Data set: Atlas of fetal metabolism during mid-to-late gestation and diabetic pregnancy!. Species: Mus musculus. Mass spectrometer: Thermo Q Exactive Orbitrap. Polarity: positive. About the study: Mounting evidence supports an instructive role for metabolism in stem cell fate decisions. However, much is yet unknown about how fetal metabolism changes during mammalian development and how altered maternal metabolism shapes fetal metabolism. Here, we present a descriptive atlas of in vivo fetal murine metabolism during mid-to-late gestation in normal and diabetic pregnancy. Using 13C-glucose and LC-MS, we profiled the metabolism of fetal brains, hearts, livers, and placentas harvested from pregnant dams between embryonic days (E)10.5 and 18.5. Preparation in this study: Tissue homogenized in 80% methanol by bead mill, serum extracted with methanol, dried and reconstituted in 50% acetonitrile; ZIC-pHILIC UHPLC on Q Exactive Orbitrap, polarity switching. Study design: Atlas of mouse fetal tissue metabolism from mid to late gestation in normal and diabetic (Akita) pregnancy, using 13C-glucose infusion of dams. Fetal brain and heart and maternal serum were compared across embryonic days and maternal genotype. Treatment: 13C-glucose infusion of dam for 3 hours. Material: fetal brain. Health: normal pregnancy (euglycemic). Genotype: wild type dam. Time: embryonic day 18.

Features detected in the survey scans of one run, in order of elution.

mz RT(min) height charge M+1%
437.1328 9.13 1.5e4 - -
171.0534 9.13 1.4e4 - -
618.0728 9.18 1.9e5 - -
618.1982 9.18 1.6e5 - -
706.0815 9.18 9.8e4 - -
562.1538 9.18 4.1e4 - -
228.1228 9.18 4.1e4 - -
212.1114 9.18 4.1e4 - -
132.1019 9.18 3.7e4 - -
414.8834 9.18 3.6e4 - -
545.0433 9.18 2.9e4 - -
276.0740 9.18 2.7e4 - -
496.9698 9.18 2.6e4 - -
333.0858 9.18 2.4e4 - -
304.0591 9.18 2.3e4 - -
152.0705 9.18 2.1e4 - -
336.8936 9.18 2.1e4 - -
263.0529 9.18 2.1e4 - -
280.0697 9.18 1.8e4 - -
215.1023 9.18 1.8e4 - -
284.1333 9.18 1.6e4 - -
401.9174 9.18 1.6e4 - -
278.0630 9.24 1.9e5 - -
243.0261 9.24 1.9e5 1 16
617.8220 9.24 1.6e5 2 55
283.0185 9.24 1.5e5 1 17
131.1179 9.24 1.5e5 1 15
74.0971 9.24 9.6e4 - -
617.6967 9.24 5.6e4 1 42
706.5115 9.24 5.0e4 - -
618.4485 9.24 4.5e4 - -
432.0658 9.24 4.5e4 - -
469.0491 9.24 3.3e4 - -
398.9932 9.24 3.3e4 - -
176.0916 9.24 3.0e4 - -
512.9478 9.24 2.3e4 - -
329.0042 9.24 2.3e4 - -
336.0683 9.24 2.2e4 - -
246.0364 9.24 1.9e4 - -
281.0730 9.24 1.9e4 - -
193.9880 9.24 1.8e4 - -
332.0530 9.24 1.7e4 - -
171.0051 9.24 1.5e4 - -
218.1244 9.24 1.3e4 - -
287.0325 9.24 1.2e4 - -
617.9476 9.29 1.8e5 - -
273.0364 9.29 1.6e5 - -
219.0051 9.29 7.3e4 - -
308.0751 9.29 6.9e4 - -
313.0287 9.29 6.4e4 - -
231.0107 9.29 6.3e4 - -
274.0398 9.29 5.7e4 - -
176.9613 9.29 4.8e4 - -
237.0156 9.29 4.4e4 - -
310.1117 9.29 4.3e4 - -
275.0434 9.29 4.3e4 - -
276.0466 9.29 2.8e4 - -
256.9272 9.29 2.8e4 - -
220.0084 9.29 2.7e4 - -
309.0764 9.29 2.5e4 - -
290.0632 9.29 2.4e4 - -
380.1115 9.29 2.3e4 - -
278.9092 9.29 2.2e4 - -
312.1194 9.29 2.1e4 - -
353.1334 9.29 2.1e4 - -
549.6210 9.29 2.0e4 - -
311.1160 9.29 1.7e4 - -
298.9926 9.29 1.7e4 - -
292.0506 9.29 1.6e4 - -
284.0830 9.29 1.5e4 - -
198.9433 9.29 1.5e4 - -
228.2319 9.29 1.4e4 - -
246.9848 9.29 1.2e4 - -
325.1429 9.29 9.7e3 - -
303.0469 9.34 5.6e4 - -
291.0470 9.34 4.5e4 - -
321.0574 9.34 2.8e4 - -
240.9247 9.34 2.0e4 - -
347.1665 9.34 1.7e4 - -
277.0498 9.34 1.5e4 - -
236.0731 9.34 9.7e3 - -
337.1711 9.40 5.1e4 - -
309.1651 9.40 4.3e4 - -
665.0379 9.40 2.7e4 - -
198.0273 9.45 1.3e5 - -
684.2545 9.45 7.3e4 1 31
589.0437 9.45 4.1e4 - -
346.1241 9.45 3.9e4 - -
502.9856 9.45 2.2e4 - -
681.4980 9.45 2.0e4 - -
150.0582 9.45 1.7e4 - -
180.1593 9.45 1.2e4 - -
118.0515 9.45 1.0e4 - -
587.0975 9.50 1.0e5 1 39
212.0098 9.50 8.4e4 - -
104.1205 9.50 7.7e4 - -
215.0939 9.50 6.8e4 - -
226.0555 9.50 5.2e4 - -
590.1079 9.50 5.1e4 - -
596.1853 9.50 4.9e4 - -
605.9788 9.50 4.7e4 - -
649.0211 9.50 4.3e4 - -
725.9246 9.50 4.2e4 - -
205.1182 9.50 3.4e4 - -
596.3106 9.50 3.0e4 - -
680.9242 9.50 2.9e4 - -
681.3538 9.50 2.5e4 - -
212.1740 9.55 1.1e5 - -
627.9476 9.55 1.0e5 1 23
212.1251 9.55 6.8e4 - -
621.9448 9.55 6.1e4 - -
97.9917 9.55 4.8e4 - -
681.0682 9.55 4.6e4 - -
595.9347 9.55 3.4e4 2 54
912.0029 9.55 3.1e4 - -
366.0958 9.55 2.4e4 - -
426.9904 9.55 2.3e4 - -
567.9687 9.55 2.3e4 - -
994.1055 9.55 2.2e4 - -
513.0185 9.55 2.1e4 - -
97.0281 9.55 1.7e4 - -
649.9286 9.55 1.6e4 - -
257.1684 9.55 1.5e4 - -
171.0998 9.55 1.3e4 - -
214.9706 9.55 1.1e4 - -
364.0644 9.61 2.0e5 1 12
104.1106 9.61 1.8e5 - -
104.1114 9.61 1.8e5 - -
104.1181 9.61 1.7e5 - -
139.0178 9.61 1.4e5 - -
546.9980 9.61 1.3e5 1 33
104.0941 9.61 1.2e5 - -
104.1364 9.61 9.6e4 - -
327.5959 9.61 7.9e4 2 33
104.1124 9.61 5.7e4 - -
586.9753 9.61 5.3e4 - -
551.9522 9.61 4.9e4 1 30
710.7925 9.61 4.8e4 - -
596.0597 9.61 4.2e4 - -
993.3049 9.61 3.7e4 - -
427.0943 9.61 3.5e4 - -
538.0827 9.61 3.0e4 - -
212.0655 9.61 3.0e4 - -
681.2106 9.61 2.9e4 - -
507.7002 9.61 2.7e4 - -
148.0967 9.61 2.6e4 - -
545.9475 9.61 2.0e4 - -
175.0827 9.61 1.9e4 - -
78.8969 9.61 1.9e4 - -
589.0087 9.61 1.9e4 - -
719.0892 9.61 1.7e4 - -
590.9871 9.61 1.6e4 - -
643.9248 9.61 1.3e4 - -
95.0608 9.61 1.1e4 - -
114.0552 9.61 1.0e4 - -
213.1317 9.61 8.9e3 - -
319.1129 9.66 1.5e5 - -
709.6472 9.66 1.2e5 1 48
621.0669 9.66 1.2e5 1 26
104.0963 9.66 1.1e5 - -
260.0526 9.66 9.4e4 - -
104.1034 9.66 7.7e4 - -
104.1142 9.66 4.5e4 - -
177.0504 9.66 3.4e4 - -
750.0678 9.66 3.0e4 - -
212.1390 9.66 3.0e4 - -
484.2756 9.66 2.6e4 - -
386.2311 9.66 2.3e4 - -
78.9128 9.66 1.3e4 - -
243.0261 9.72 1.7e5 1 13
104.1192 9.72 1.5e5 - -
828.0883 9.72 1.1e5 - -
744.0814 9.72 7.2e4 1 25
768.0314 9.72 5.9e4 1 29
284.0830 9.72 5.4e4 - -
993.7057 9.72 4.5e4 - -
212.1176 9.72 3.6e4 - -
104.1007 9.72 3.6e4 - -
267.0563 9.72 2.9e4 - -
264.0468 9.72 2.8e4 - -
127.0390 9.72 2.8e4 - -
503.1022 9.72 2.3e4 - -
828.9230 9.72 2.1e4 - -
417.1608 9.72 1.8e4 - -
184.0472 9.72 1.6e4 - -
131.1066 9.72 9.9e3 - -
225.0155 9.77 1.7e5 1 16
375.1138 9.77 1.4e5 1 15
273.1473 9.77 1.2e5 - -
283.0183 9.77 1.0e5 - -
265.1114 9.77 8.7e4 - -
281.0730 9.77 5.1e4 - -
993.5052 9.77 4.7e4 - -
88.0385 9.77 4.1e4 - -
262.1389 9.77 4.0e4 - -
300.1913 9.77 2.4e4 - -
304.0788 9.77 2.1e4 - -
228.0258 9.77 1.7e4 - -
360.1493 9.77 1.6e4 - -
221.1491 9.77 1.6e4 - -
621.6937 9.83 2.0e5 - -
565.1266 9.83 8.6e4 - -
304.1607 9.83 5.8e4 - -
290.1451 9.83 5.6e4 - -
993.9058 9.83 3.8e4 - -
679.2053 9.83 3.2e4 - -
372.5440 9.83 2.5e4 - -
320.1083 9.83 2.3e4 - -
145.0970 9.83 2.3e4 - -
78.8810 9.83 2.1e4 - -
993.1037 9.83 1.4e4 - -
84.0443 9.83 1.3e4 - -
173.0807 9.83 1.2e4 - -
322.1237 9.89 2.0e5 - -
516.1849 9.89 1.8e5 1 25
263.0868 9.89 1.3e5 - -
710.5064 9.89 1.3e5 - -
488.1630 9.89 1.3e5 - -
621.8188 9.89 1.3e5 - -
612.1795 9.89 1.2e5 - -
547.1637 9.89 1.2e5 1 21
380.1293 9.89 1.1e5 - -
158.0443 9.89 1.0e5 - -
827.9215 9.89 1.0e5 3 118
88.0390 9.89 1.0e5 - -
812.0925 9.89 9.9e4 1 28
446.1160 9.89 9.3e4 - -
136.0617 9.89 9.2e4 - -
828.4223 9.89 8.8e4 - -
276.1550 9.89 7.4e4 - -
269.0765 9.89 6.6e4 - -
424.1552 9.89 5.4e4 - -
241.0813 9.89 5.4e4 - -
834.0655 9.89 4.9e4 1 47
76.2736 9.89 4.9e4 - -
368.0934 9.89 4.8e4 - -
587.1093 9.89 4.5e4 - -
827.7534 9.89 4.2e4 1 80
245.0766 9.89 3.9e4 - -
363.1500 9.89 3.7e4 - -
212.1084 9.89 3.6e4 - -
117.1024 9.89 3.2e4 - -
284.1962 9.89 3.0e4 - -
451.1662 9.89 2.9e4 - -
452.1503 9.89 2.8e4 - -
203.1832 9.89 2.7e4 - -
206.1520 9.89 2.6e4 - -
252.1438 9.89 2.6e4 - -
277.1986 9.89 2.2e4 - -
246.1332 9.89 1.9e4 - -
753.2315 9.89 1.7e4 - -
204.1228 9.89 1.4e4 - -
89.0714 9.89 1.3e4 - -
217.0817 9.89 1.2e4 - -
160.1331 9.89 1.2e4 - -
305.2345 9.93 1.1e5 - -
187.0001 9.93 7.8e4 - -
70.2409 9.93 4.7e4 - -
622.1946 9.93 2.5e4 - -
622.3196 9.93 2.4e4 - -
569.1456 9.93 2.3e4 - -
247.0937 9.93 1.9e4 - -
148.0125 9.93 1.7e4 - -
378.1499 9.93 1.7e4 - -
753.3736 9.93 1.3e4 - -
226.1071 9.93 1.2e4 - -
332.1847 9.93 1.2e4 - -
212.1258 9.99 1.1e5 - -
147.1127 9.99 8.5e4 - -
349.0612 9.99 4.8e4 - -
265.0555 9.99 4.6e4 - -
212.0811 9.99 4.5e4 - -
204.0268 9.99 4.4e4 - -
394.1445 9.99 3.5e4 - -
425.0432 9.99 2.7e4 - -
447.0386 9.99 2.5e4 - -
290.2683 9.99 1.5e4 - -
404.2020 9.99 1.5e4 - -
291.0818 10.04 1.3e5 - -
290.0977 10.04 9.6e4 - -
192.0501 10.04 8.4e4 - -
301.1520 10.04 5.8e4 - -
617.1547 10.04 4.9e4 - -
313.0635 10.04 4.1e4 - -
426.0066 10.04 2.6e4 - -
554.1410 10.04 2.3e4 - -
204.1472 10.04 2.2e4 - -
529.9858 10.04 1.6e4 - -
746.0967 10.10 5.4e4 - -
623.3184 10.10 1.7e4 - -
284.0528 10.10 1.7e4 - -
213.1325 10.10 1.2e4 - -
104.0826 10.10 1.1e4 - -
238.0376 10.15 1.1e5 - -
212.0585 10.15 1.0e5 - -
309.1650 10.15 8.7e4 1 14
613.1785 10.15 5.5e4 - -
212.1357 10.15 3.2e4 - -
537.0984 10.15 2.7e4 - -
462.1934 10.15 2.5e4 - -
83.0609 10.15 9.8e3 - -
171.0887 10.15 8.8e3 - -
213.0162 10.15 8.1e3 - -
188.1155 10.21 1.7e5 2 17
355.0182 10.21 1.7e5 1 6
79.0218 10.21 1.3e5 - -
308.0821 10.21 1.0e5 - -
372.0449 10.21 6.6e4 - -
651.1080 10.21 5.1e4 - -
669.0778 10.21 4.6e4 1 50
212.0655 10.21 4.2e4 - -
399.1439 10.21 3.9e4 1 30
657.1219 10.21 3.7e4 - -
146.1651 10.21 3.0e4 - -
342.2014 10.21 2.7e4 - -
377.0003 10.21 2.4e4 - -
143.0814 10.21 2.3e4 - -
218.9839 10.21 2.2e4 - -
824.2454 10.21 1.9e4 - -
70.5707 10.21 1.8e4 - -
484.1153 10.21 1.7e4 - -
749.0798 10.21 1.6e4 - -
754.1766 10.21 1.3e4 - -
259.0923 10.21 1.3e4 - -
264.1589 10.21 1.3e4 - -
325.1428 10.21 1.2e4 - -
198.1122 10.21 1.2e4 - -
274.1759 10.21 1.1e4 - -
311.0897 10.21 1.0e4 - -
107.0705 10.21 9.7e3 - -
171.1727 10.21 9.5e3 - -
283.2818 10.21 9.3e3 - -
392.2869 10.21 8.3e3 - -
220.1818 10.21 7.8e3 - -
277.1025 10.26 1.4e5 1 14
250.0505 10.26 1.1e5 - -
375.2231 10.26 9.5e4 - -
590.0884 10.26 7.3e4 1 22
382.1997 10.26 4.5e4 - -
330.0723 10.26 4.0e4 - -
212.0518 10.26 3.7e4 - -
212.0749 10.26 3.0e4 - -
316.1613 10.26 2.0e4 - -
612.1259 10.26 1.9e4 - -
311.1994 10.26 1.1e4 - -
152.0705 10.26 1.1e4 - -
278.2112 10.26 1.1e4 - -
157.1223 10.26 9.6e3 - -
311.1001 10.26 9.2e3 - -
235.1172 10.26 9.0e3 - -
186.1236 10.26 8.7e3 - -
733.1057 10.31 4.3e4 1 34
387.1391 10.31 1.5e4 - -
380.0747 10.31 1.3e4 - -
168.9896 10.31 1.3e4 - -
104.0596 10.31 1.2e4 - -
452.3210 10.31 1.1e4 - -
203.0526 10.31 1.1e4 - -
755.0891 10.31 1.0e4 - -
106.0501 10.31 6.8e3 - -
86.0606 10.37 9.5e4 - -
711.1255 10.37 8.9e4 1 28
245.0765 10.37 5.3e4 - -
285.0691 10.37 2.5e4 - -
270.0579 10.37 1.8e4 - -
248.0761 10.42 9.7e4 - -
249.0713 10.42 8.2e4 - -
142.9385 10.42 5.8e4 - -
243.1371 10.42 1.8e4 - -
198.9432 10.42 1.8e4 - -
308.1497 10.42 1.2e4 - -
202.9972 10.42 1.2e4 - -
423.1822 10.42 1.0e4 - -
217.1794 10.42 7.8e3 - -
244.0232 10.49 2.1e4 - -
260.0010 10.49 1.9e4 - -
176.9614 10.49 1.9e4 - -
397.1018 10.49 1.7e4 - -
218.9746 10.49 1.5e4 - -
164.9204 10.49 1.5e4 - -
224.9786 10.49 1.4e4 - -
158.9123 10.49 1.1e4 - -
201.1595 10.49 8.1e3 - -
193.9881 10.49 8.0e3 - -
280.2629 10.49 7.1e3 - -
621.9402 10.54 3.2e4 - -
218.1498 10.54 1.4e4 - -
338.0298 10.54 1.3e4 - -
561.9683 10.54 1.3e4 - -
232.1179 10.54 6.6e3 - -
484.9747 10.60 1.9e5 1 14
547.9707 10.60 1.5e5 1 26
523.9707 10.60 1.0e5 1 24
506.9573 10.60 1.0e5 1 12
466.0126 10.60 6.1e4 - -
506.9429 10.60 5.5e4 1 33
189.1501 10.60 4.5e4 - -
564.9972 10.60 3.7e4 1 32
563.9483 10.60 2.9e4 - -
524.9544 10.60 2.4e4 - -
